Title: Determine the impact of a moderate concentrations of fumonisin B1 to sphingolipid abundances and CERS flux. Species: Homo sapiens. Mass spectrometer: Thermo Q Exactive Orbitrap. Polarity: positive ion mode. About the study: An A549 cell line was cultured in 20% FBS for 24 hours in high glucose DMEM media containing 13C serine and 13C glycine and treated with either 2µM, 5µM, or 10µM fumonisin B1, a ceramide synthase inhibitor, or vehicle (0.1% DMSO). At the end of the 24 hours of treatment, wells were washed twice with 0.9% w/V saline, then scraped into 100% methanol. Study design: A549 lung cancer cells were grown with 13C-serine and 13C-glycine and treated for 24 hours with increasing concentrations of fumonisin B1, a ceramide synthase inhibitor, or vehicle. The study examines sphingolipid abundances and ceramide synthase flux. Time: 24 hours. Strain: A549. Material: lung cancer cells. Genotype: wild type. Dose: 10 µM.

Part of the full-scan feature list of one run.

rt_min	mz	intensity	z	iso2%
10.61	872.657	7.0e5	1	-
10.61	690.508	4.2e5	1	-
10.61	763.666	3.6e5	-	-
10.61	513.476	2.8e5	-	-
10.61	661.438	2.5e5	-	-
10.61	1735.088	2.1e5	1	-
10.61	866.520	1.3e5	-	-
10.62	929.513	9.1e5	-	-
10.62	706.538	6.9e5	1	-
10.62	681.428	3.4e5	1	-
10.62	564.507	2.7e5	-	-
10.62	679.449	1.8e5	-	-
10.62	1730.132	1.7e5	1	-
10.62	698.454	1.6e5	-	-
10.63	1792.073	4.2e5	1	71
10.63	687.182	1.6e5	-	-
10.64	634.480	8.0e5	1	-
10.64	751.523	7.9e5	-	-
10.64	662.512	4.5e5	1	-
10.64	592.321	2.9e5	-	-
10.64	1227.759	2.8e5	1	-
10.64	1560.086	2.3e5	-	-
10.64	1770.088	1.7e5	1	-
10.64	554.514	1.4e5	-	-
10.64	626.216	1.3e5	-	-
10.65	697.525	1.6e6	1	22
10.65	512.472	7.5e5	-	-
10.65	563.503	6.7e5	-	-
10.65	923.505	4.8e5	1	-
10.65	1638.086	4.2e5	1	64
10.65	1787.118	3.9e5	1	48
10.65	748.512	2.3e5	-	-
10.65	1249.739	2.1e5	-	-
10.66	775.526	1.2e6	1	-
10.66	930.516	5.9e5	-	-
10.66	500.472	2.5e5	-	-
10.66	911.584	2.2e5	-	-
10.66	910.581	2.1e5	-	-
10.66	785.543	2.1e5	-	-
10.66	802.550	1.8e5	-	-
10.66	1660.066	1.8e5	1	-
10.66	927.821	1.6e5	-	-
10.67	837.539	4.4e5	-	-
10.67	362.339	1.8e5	-	-
10.68	776.297	1.2e6	1	-
10.68	1226.809	3.1e5	1	-
10.68	824.580	3.0e5	1	-
10.68	840.576	2.3e5	-	-
10.68	798.279	2.0e5	-	-
10.68	772.302	1.6e5	-	-
10.68	477.467	3.0e5	-	-
10.68	908.562	2.6e5	1	-
10.68	1648.068	1.6e5	-	-
10.68	773.504	1.4e5	-	-
10.68	863.537	1.3e5	-	-
10.69	797.508	2.3e5	-	-
10.69	760.717	2.0e5	-	-
10.69	716.202	1.3e5	-	-
10.70	591.534	2.0e5	-	-
10.70	786.631	1.6e5	-	-
10.70	905.513	1.6e5	-	-
10.71	496.509	8.6e5	1	-
10.71	802.520	8.0e5	-	-
10.71	849.549	2.5e5	-	-
10.71	871.530	2.3e5	-	-
10.71	501.464	2.0e5	-	-
10.71	1617.179	1.7e5	1	-
10.72	479.482	1.6e6	1	-
10.72	740.548	9.3e5	1	-
10.72	589.519	8.1e5	1	-
10.72	866.575	4.3e5	-	-
10.72	567.528	4.1e5	-	-
10.72	784.512	3.3e5	1	-
10.72	716.463	2.1e5	-	-
10.72	774.505	2.0e5	-	-
10.72	749.516	1.9e5	-	-
10.73	893.610	4.2e5	1	-
10.73	547.508	3.1e5	1	-
10.73	462.146	3.0e5	-	-
10.73	823.298	3.0e5	1	-
10.73	788.297	2.5e5	-	-
10.73	603.525	2.4e5	-	-
10.73	1762.173	1.7e5	1	-
10.74	854.647	1.0e6	-	-
10.74	911.565	3.1e5	1	-
10.74	833.515	2.5e5	1	-
10.74	748.546	2.3e5	-	-
10.74	495.527	2.1e5	-	-
10.74	445.120	1.9e5	-	-
10.74	787.532	1.9e5	-	-
10.74	1732.282	1.8e5	1	-
10.74	836.636	1.7e5	-	-
10.74	778.504	1.6e5	-	-
10.74	523.472	1.6e5	-	-
10.74	675.591	1.5e5	-	-
10.74	804.611	1.5e5	-	-
10.74	876.629	4.1e5	-	-
10.74	388.355	2.8e5	-	-
10.74	728.296	2.6e5	-	-
10.74	734.570	2.3e5	1	-
10.74	867.578	2.0e5	-	-
10.74	429.089	1.9e5	-	-
10.74	935.595	1.9e5	1	-
10.74	822.563	1.8e5	-	-
10.74	724.489	1.7e5	-	-
10.74	606.554	1.3e5	-	-
10.75	791.307	1.1e6	1	-
10.75	551.504	1.0e6	1	-
10.75	568.566	4.8e5	1	-
10.75	566.551	4.0e5	1	-
10.75	796.263	3.0e5	-	-
10.75	826.596	1.9e5	-	-
10.75	637.519	1.8e5	-	-
10.75	934.550	1.8e5	-	-
10.75	531.548	1.7e5	-	-
10.75	797.531	1.7e5	-	-
10.75	914.575	1.5e5	-	-
10.76	573.522	4.5e5	1	-
10.76	792.574	2.6e5	-	-
10.76	551.540	2.4e5	-	-
10.76	694.538	2.1e5	-	-
10.76	816.514	1.8e5	-	-
10.76	856.569	1.5e5	-	-
10.77	739.522	8.9e5	1	-
10.77	549.524	5.4e5	1	-
10.77	882.598	4.3e5	1	-
10.77	811.559	3.0e5	1	52
10.77	761.504	2.5e5	-	-
10.77	736.513	2.4e5	1	-
10.77	714.280	1.5e5	-	-
10.78	880.592	7.0e5	-	-
10.78	571.506	1.3e5	-	-
10.79	895.531	8.0e5	1	-
10.79	776.580	7.5e5	1	-
10.79	854.554	2.4e5	-	-
10.79	736.527	2.0e5	1	-
10.80	890.575	1.4e6	1	24
10.80	810.528	1.0e6	1	50
10.80	835.520	8.6e5	1	-
10.80	873.549	7.4e5	1	23
10.80	681.455	7.3e5	1	-
10.80	623.386	5.3e5	1	-
10.80	841.554	4.9e5	1	-
10.80	695.443	3.4e5	-	-
10.80	737.501	3.0e5	1	-
10.80	531.514	2.4e5	-	-
10.80	825.539	1.9e5	1	-
10.80	832.509	1.7e5	-	-
10.80	857.501	1.6e5	-	-
10.80	917.513	1.5e5	-	-
10.81	739.506	7.9e5	1	12
10.81	650.512	6.0e5	1	-
10.81	912.596	5.7e5	1	43
10.81	790.312	5.3e5	-	-
10.81	862.580	1.9e5	-	-
10.81	774.528	1.7e5	-	-
10.81	1002.848	1.4e5	-	-
10.81	852.610	1.3e5	-	-
10.81	666.428	9.3e5	1	-
10.81	709.609	9.3e5	-	-
10.81	801.538	6.4e5	-	-
10.81	772.302	4.6e5	1	-
10.81	845.554	4.4e5	-	-
10.81	593.339	3.8e5	1	-
10.81	748.572	2.4e5	-	-
10.81	708.554	1.9e5	-	-
10.81	750.564	1.9e5	-	-
10.81	638.608	1.5e5	-	-
10.81	867.536	1.4e5	-	-
10.82	627.362	8.2e5	1	12
10.82	777.538	6.1e5	-	-
10.82	585.524	4.0e5	-	-
10.82	629.541	2.2e5	-	-
10.82	644.389	1.7e5	-	-
10.82	798.529	1.6e5	-	-
10.83	828.537	3.8e5	1	-
10.83	688.528	3.2e5	-	-
10.83	756.554	2.9e5	-	-
10.83	771.527	2.3e5	-	-
10.83	734.510	2.0e5	-	-
10.84	1024.678	9.8e5	1	29
10.84	861.550	5.5e5	1	-
10.84	1046.660	4.8e5	1	-
10.84	802.541	4.3e5	1	-
10.84	550.491	2.3e5	-	-
10.85	883.531	6.9e5	1	-
10.85	881.513	5.0e5	1	-
10.85	469.365	3.9e5	-	-
10.85	742.478	2.9e5	-	-
10.85	1696.071	2.0e5	1	-
10.85	722.512	1.9e5	-	-
10.85	846.558	1.8e5	-	-
10.85	663.629	1.6e5	-	-
10.86	789.539	1.1e6	1	16
10.86	668.465	6.4e5	1	-
10.86	786.528	4.0e5	-	-
10.86	1692.119	1.9e5	-	-
10.86	741.643	1.5e5	-	-
10.86	689.532	1.3e5	-	-
10.87	907.610	6.3e5	-	-
10.87	916.591	6.0e5	1	-
10.87	730.528	3.4e5	-	-
10.87	852.575	2.6e5	-	-
10.87	800.964	2.5e5	-	-
10.87	1541.064	2.1e5	1	98
10.87	625.596	2.0e5	-	-
10.87	875.504	2.0e5	-	-
10.87	811.519	1.7e5	-	-
10.87	616.463	1.4e5	-	-
10.88	639.535	7.5e5	1	-
10.88	960.533	4.6e5	1	-
10.88	1624.062	3.6e5	-	-
10.88	728.295	3.5e5	-	-
10.88	1212.802	3.5e5	1	-
10.88	1594.962	2.6e5	1	-
10.88	803.493	2.2e5	-	-
10.88	824.580	2.0e5	-	-
10.88	664.491	1.5e5	-	-
10.88	789.471	1.1e6	2	-
10.88	788.296	7.6e5	1	-
10.88	657.235	7.5e5	1	-
10.88	1602.081	7.0e5	1	50
10.88	785.513	6.8e5	-	-
10.88	908.614	5.8e5	1	-
10.88	871.569	4.3e5	1	-
10.88	447.347	3.5e5	-	-
10.88	1599.916	3.3e5	1	-
10.88	1577.934	3.2e5	1	-
10.88	888.595	2.8e5	-	-
10.88	774.564	2.1e5	-	-
10.88	366.139	2.0e5	-	-
10.88	1408.038	1.9e5	-	-
10.89	1530.069	1.3e6	-	-
10.89	809.502	5.4e5	1	-
10.89	1469.054	3.9e5	-	-
10.89	425.362	3.5e5	-	-
10.89	977.558	3.1e5	2	-
10.89	1599.068	2.8e5	-	-
10.89	899.565	2.8e5	-	-
10.89	921.546	2.7e5	-	-
10.89	1263.830	2.2e5	-	-
10.89	798.564	2.1e5	-	-
10.89	1552.052	2.0e5	1	88
10.89	1550.045	2.0e5	-	-
10.89	702.434	1.7e5	-	-
10.90	661.438	9.9e5	1	-
10.90	1527.059	7.4e5	1	70
10.90	802.595	5.9e5	1	-
10.90	611.539	4.6e5	1	-
10.90	961.034	4.3e5	2	-
10.90	721.585	3.4e5	1	56
10.90	662.475	2.8e5	-	-
10.90	738.503	1.9e5	-	-
10.90	605.376	1.8e5	-	-
10.90	480.486	1.7e5	-	-
10.90	1471.059	1.6e5	-	-
10.91	774.504	3.9e5	1	-
10.92	784.510	1.1e6	-	-
10.92	769.549	8.6e5	1	29
10.92	1531.073	8.1e5	1	-
10.92	786.515	3.5e5	-	-
10.92	736.491	3.3e5	-	-
10.92	1453.047	2.7e5	1	-
10.92	805.323	2.4e5	-	-
10.92	806.492	2.0e5	-	-
10.92	927.821	1.9e5	-	-
10.93	771.514	1.5e6	1	18
10.93	749.532	1.4e6	1	-
10.93	925.271	8.9e5	1	46
10.93	758.286	8.3e5	1	-
10.93	583.508	4.7e5	-	-
10.93	1511.053	2.9e5	1	87
10.93	736.585	2.6e5	-	-
10.93	803.495	2.6e5	-	-
10.93	750.504	2.3e5	-	-
10.93	798.278	2.1e5	-	-
10.93	559.494	2.1e5	-	-
10.93	1409.042	2.0e5	-	-
10.93	789.524	1.9e5	-	-
10.93	663.479	1.9e5	-	-
10.93	1567.078	1.6e5	-	-
10.94	930.606	1.4e6	1	103
10.94	776.296	1.3e6	1	-
10.94	924.270	9.2e5	-	-
10.94	1514.064	6.5e5	1	37
10.94	676.527	3.7e5	-	-
10.94	783.564	3.1e5	-	-
10.94	1470.056	2.7e5	-	-
10.94	1536.046	2.6e5	-	-
10.95	1628.096	8.0e5	1	69
10.95	852.554	7.7e5	1	-
10.95	1645.128	3.4e5	-	-
10.95	782.569	1.5e5	-	-
10.95	711.541	7.0e5	1	-
10.95	1625.076	3.2e5	1	-
10.95	907.529	2.7e5	-	-
10.95	738.647	2.6e5	-	-
10.95	780.566	2.2e5	-	-
10.95	619.560	1.8e5	-	-
10.95	858.279	1.8e5	-	-
10.95	1743.147	1.8e5	-	-
10.95	1568.083	1.7e5	-	-
10.95	1748.101	1.7e5	-	-
10.96	902.577	9.9e5	1	-
10.96	605.551	3.7e5	1	-
10.96	876.802	2.1e5	-	-
10.96	565.519	1.9e5	-	-
10.97	911.565	1.1e6	1	-
10.97	814.604	8.8e5	1	20
10.97	752.579	3.4e5	1	-
10.97	667.562	3.0e5	-	-
10.97	800.520	2.4e5	-	-
10.97	819.560	2.4e5	-	-
10.97	724.321	2.2e5	-	-
10.98	692.593	7.0e5	-	-
10.98	933.547	6.6e5	1	-
10.98	674.583	5.6e5	-	-
10.98	827.556	4.6e5	-	-
10.98	857.573	4.0e5	-	-
10.98	932.532	3.0e5	-	-
10.98	1602.138	2.8e5	-	-
10.98	663.417	2.4e5	-	-
10.98	1673.079	2.4e5	-	-
10.98	796.555	2.2e5	-	-
10.98	616.538	2.1e5	-	-
10.98	531.548	2.1e5	-	-
10.98	532.465	2.1e5	-	-
10.98	1554.078	2.0e5	-	-
10.98	854.554	1.9e5	-	-
10.99	1650.085	6.0e5	1	-
10.99	714.503	3.8e5	1	-
10.99	1556.084	2.2e5	-	-
10.99	512.531	2.2e5	-	-
10.99	866.604	2.1e5	-	-
10.99	746.533	1.9e5	-	-
10.99	454.108	1.9e5	-	-
10.99	866.573	1.5e5	-	-
11.00	719.569	9.2e5	1	-
11.00	1750.121	4.7e5	1	-
11.00	624.593	4.6e5	1	-
11.00	1816.151	4.2e5	1	-
11.00	495.526	4.1e5	-	-
11.00	1772.102	3.7e5	1	-
11.00	1579.081	3.6e5	1	-
11.00	735.570	3.4e5	-	-
11.00	1580.158	3.4e5	1	65
11.00	594.486	3.1e5	-	-
11.00	748.541	2.4e5	-	-
11.00	1780.151	2.1e5	-	-
11.00	1593.089	2.1e5	-	-
11.01	1767.148	9.9e5	1	47
11.01	833.573	8.3e5	-	-
11.01	1692.132	6.3e5	1	65
11.01	799.585	5.5e5	1	-
11.01	763.560	3.4e5	-	-
11.02	729.526	1.4e6	-	-
11.02	716.522	1.0e6	1	-
11.02	1649.085	7.1e5	-	-
11.02	795.554	6.2e5	-	-
11.02	447.347	5.2e5	-	-
11.02	2235.433	3.6e5	-	-
11.02	583.324	3.4e5	-	-
11.02	1674.079	3.2e5	-	-
11.02	672.540	2.3e5	-	-
11.02	361.273	2.3e5	-	-
11.02	734.569	2.2e5	-	-
11.02	714.280	1.8e5	-	-
11.02	836.544	1.4e6	-	-
11.02	774.281	1.3e6	1	-
11.02	341.305	1.1e6	1	-
11.02	828.554	9.7e5	1	-
11.02	925.520	7.1e5	1	-
11.02	1677.105	4.7e5	-	-
11.02	864.596	4.1e5	-	-
11.02	1681.120	3.9e5	-	-
11.02	1752.126	3.5e5	-	-
11.02	791.308	3.5e5	-	-
11.02	1792.653	3.3e5	-	-
11.02	619.560	3.2e5	-	-
11.02	734.551	2.6e5	-	-
11.02	844.614	2.4e5	-	-
11.02	723.573	2.1e5	-	-
11.03	1726.111	1.1e6	1	60
11.03	931.529	4.4e5	-	-
11.03	869.554	3.9e5	-	-
11.03	520.509	3.5e5	-	-
11.03	1641.095	2.8e5	1	-
11.03	874.274	2.7e5	-	-
11.03	736.528	2.3e5	-	-
11.04	832.570	1.6e6	-	-
11.04	862.625	1.1e6	1	-
11.04	792.578	8.7e5	1	19
11.04	1617.095	8.2e5	1	61
11.04	1696.162	4.5e5	1	-
11.04	607.565	4.2e5	-	-
11.04	383.330	3.8e5	-	-
11.04	1723.095	3.7e5	-	-
11.04	904.824	3.1e5	-	-
11.04	663.516	2.1e5	-	-
11.05	1699.100	7.6e5	1	-
